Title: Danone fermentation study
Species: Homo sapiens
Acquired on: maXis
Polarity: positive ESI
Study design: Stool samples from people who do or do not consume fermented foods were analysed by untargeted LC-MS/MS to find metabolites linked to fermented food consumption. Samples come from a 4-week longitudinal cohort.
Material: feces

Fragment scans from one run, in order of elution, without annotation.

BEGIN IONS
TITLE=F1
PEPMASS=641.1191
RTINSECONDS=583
638.429 100
638.091 84
638.769 61
639.088 33
409.267 25
267.177 20
505.336 17
409.771 16
228.822 15
638.542 15
639.450 13
438.785 13
467.316 13
117.095 12
END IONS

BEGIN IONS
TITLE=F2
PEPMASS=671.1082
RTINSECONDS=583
648.104 100
648.443 66
648.779 59
649.119 38
669.433 32
667.561 28
226.951 15
649.444 12
647.782 12
669.517 12
667.445 10
669.569 10
647.847 10
668.580 8
END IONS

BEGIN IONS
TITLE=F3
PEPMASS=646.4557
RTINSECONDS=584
337.107 100
186.123 45
447.291 37
563.376 36
267.176 33
325.225 31
646.453 31
247.830 27
621.418 25
117.090 22
175.136 17
438.284 17
157.122 17
END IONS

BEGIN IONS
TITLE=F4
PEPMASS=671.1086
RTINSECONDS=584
648.441 100
648.112 97
648.779 60
669.430 41
667.574 24
649.117 22
649.450 16
669.577 13
669.543 12
668.447 11
667.777 10
668.567 10
333.206 9
362.927 7
END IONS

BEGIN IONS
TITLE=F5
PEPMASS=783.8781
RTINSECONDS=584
783.875 100
781.539 8
781.630 7
782.230 7
226.954 7
781.895 5
583.374 4
780.575 4
780.640 4
175.134 4
87.045 4
380.236 3
763.521 3
781.226 3
END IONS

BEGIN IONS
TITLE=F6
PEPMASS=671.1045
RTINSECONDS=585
648.445 100
648.111 81
648.779 56
649.113 38
669.439 36
667.574 31
649.443 12
669.551 11
667.772 7
669.340 6
226.949 6
668.538 6
647.437 5
647.743 5
END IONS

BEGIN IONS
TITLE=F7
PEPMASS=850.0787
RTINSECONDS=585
850.077 100
847.093 19
848.105 15
847.599 11
827.085 9
797.531 8
845.631 8
99.082 8
846.565 8
226.956 8
805.554 7
783.513 6
158.968 6
216.927 6
END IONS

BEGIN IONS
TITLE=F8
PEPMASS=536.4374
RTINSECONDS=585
536.438 100
133.104 23
444.375 21
197.131 20
171.116 18
119.088 17
107.086 16
533.505 16
534.506 15
534.478 15
533.335 12
109.106 11
145.101 11
161.131 11
END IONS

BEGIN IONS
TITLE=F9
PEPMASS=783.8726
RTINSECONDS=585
783.875 100
781.637 6
782.230 4
781.535 4
226.955 3
781.888 2
371.234 2
124.089 2
780.595 2
779.635 2
526.356 2
271.150 2
782.309 2
87.045 2
END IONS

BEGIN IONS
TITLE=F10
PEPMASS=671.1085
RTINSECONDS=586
648.113 100
648.445 60
648.783 47
669.433 30
649.111 25
668.582 12
667.583 9
669.494 8
667.795 6
668.120 5
669.586 5
END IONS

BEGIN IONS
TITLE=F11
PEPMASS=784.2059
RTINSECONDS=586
784.210 100
782.646 11
781.635 11
782.544 8
780.648 6
781.531 6
782.225 5
782.604 5
780.601 4
389.247 4
763.015 4
443.282 4
325.886 3
124.088 3
END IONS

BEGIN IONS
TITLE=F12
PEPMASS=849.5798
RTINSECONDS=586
849.577 100
847.614 13
846.604 8
847.103 6
847.674 6
847.560 5
826.573 5
847.246 5
845.692 5
845.637 5
845.551 4
815.038 4
827.569 4
362.935 4
END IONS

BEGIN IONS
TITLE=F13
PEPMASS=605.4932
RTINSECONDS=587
209.115 100
605.490 86
603.410 47
107.969 13
602.539 12
210.118 12
603.341 11
530.454 9
283.259 9
601.406 9
169.962 9
603.494 9
109.105 8
507.496 8
END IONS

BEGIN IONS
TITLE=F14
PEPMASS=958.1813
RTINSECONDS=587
958.188 100
937.146 64
937.644 45
936.664 45
685.516 45
954.744 37
737.499 35
913.635 30
955.717 29
679.468 29
821.481 27
621.422 27
685.549 25
795.527 25
END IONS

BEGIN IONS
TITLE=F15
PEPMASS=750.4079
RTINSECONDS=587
709.381 100
711.378 54
710.381 49
747.588 47
747.500 32
712.378 25
685.532 16
311.297 14
693.359 13
748.596 9
746.572 9
437.304 9
638.295 7
226.957 7
END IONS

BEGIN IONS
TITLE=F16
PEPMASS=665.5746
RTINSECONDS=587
665.570 100
648.450 10
648.115 8
226.951 7
362.926 4
663.549 4
663.101 3
365.147 3
663.456 3
663.396 2
662.602 2
158.968 2
301.210 2
594.683 1
END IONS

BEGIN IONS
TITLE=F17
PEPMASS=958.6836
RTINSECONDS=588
958.688 100
937.138 61
955.719 59
937.658 45
447.294 42
795.538 33
957.170 33
936.636 30
226.952 28
685.523 27
956.747 27
331.206 26
911.633 24
954.609 24
END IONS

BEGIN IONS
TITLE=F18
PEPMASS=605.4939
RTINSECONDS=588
605.493 100
603.412 73
209.115 43
87.046 10
603.464 8
397.380 7
602.496 7
603.519 7
283.268 5
337.098 5
603.552 5
217.085 5
301.120 5
438.958 5
END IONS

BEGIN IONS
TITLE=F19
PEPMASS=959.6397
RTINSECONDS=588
959.638 100
957.661 7
937.137 7
937.641 6
957.157 6
936.644 6
685.520 3
679.459 3
911.625 3
957.458 2
821.479 2
795.535 2
956.687 2
955.703 2
END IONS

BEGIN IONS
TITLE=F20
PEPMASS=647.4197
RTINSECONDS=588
337.105 100
247.832 37
563.381 35
409.265 33
645.521 29
621.413 28
99.080 27
273.183 25
447.291 25
467.310 24
267.182 23
305.887 20
306.202 20
226.952 20
END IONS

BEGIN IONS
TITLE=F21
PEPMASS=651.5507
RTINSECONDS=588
648.442 100
648.107 66
648.777 54
649.111 31
651.551 10
649.443 10
337.103 9
END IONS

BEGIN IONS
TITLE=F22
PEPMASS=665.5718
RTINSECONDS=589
665.570 100
226.951 7
362.925 5
648.108 5
663.465 4
158.964 4
648.427 4
663.547 3
663.588 3
430.917 3
662.607 2
663.399 2
662.434 1
649.117 1
END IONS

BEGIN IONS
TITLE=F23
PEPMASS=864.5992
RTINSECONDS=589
864.600 100
860.916 43
861.254 31
861.601 24
862.671 15
226.954 15
862.635 14
860.674 13
579.416 13
581.406 12
860.228 10
243.942 10
860.590 10
549.500 8
END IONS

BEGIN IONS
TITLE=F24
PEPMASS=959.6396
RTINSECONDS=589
959.638 100
957.664 7
936.634 7
937.130 6
957.163 5
937.639 5
87.045 2
821.487 2
957.439 2
955.689 2
956.712 2
822.484 2
907.619 2
938.626 1
END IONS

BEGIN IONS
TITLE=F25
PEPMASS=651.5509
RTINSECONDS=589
648.441 100
648.107 60
648.776 56
649.111 26
651.555 14
649.445 11
337.104 11
END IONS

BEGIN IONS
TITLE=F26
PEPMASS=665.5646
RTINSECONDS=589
665.568 100
226.952 10
648.441 6
362.926 5
663.547 4
647.427 4
648.098 4
430.915 4
158.963 3
663.442 2
663.470 2
662.805 2
555.382 2
651.429 2
END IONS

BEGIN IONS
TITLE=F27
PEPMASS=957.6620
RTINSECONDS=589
936.634 100
937.137 87
957.663 76
937.648 55
685.507 34
955.680 34
955.744 33
87.044 31
954.685 30
953.722 29
821.489 28
686.530 21
447.286 20
175.131 19
END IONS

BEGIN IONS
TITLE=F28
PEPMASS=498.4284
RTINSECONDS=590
498.430 100
226.950 98
90.977 55
495.564 30
232.133 24
362.931 20
158.966 19
233.142 13
294.948 11
190.086 9
227.955 7
496.580 7
496.331 7
482.348 7
END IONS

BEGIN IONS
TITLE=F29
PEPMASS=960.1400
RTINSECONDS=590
960.139 100
957.158 8
958.184 8
957.669 7
936.634 7
937.134 7
937.635 4
87.045 2
226.952 2
955.701 2
956.686 2
957.318 2
685.512 2
955.732 2
END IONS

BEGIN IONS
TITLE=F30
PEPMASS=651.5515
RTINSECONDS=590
648.441 100
648.105 74
648.777 62
649.112 28
651.553 24
649.444 9
337.103 9
END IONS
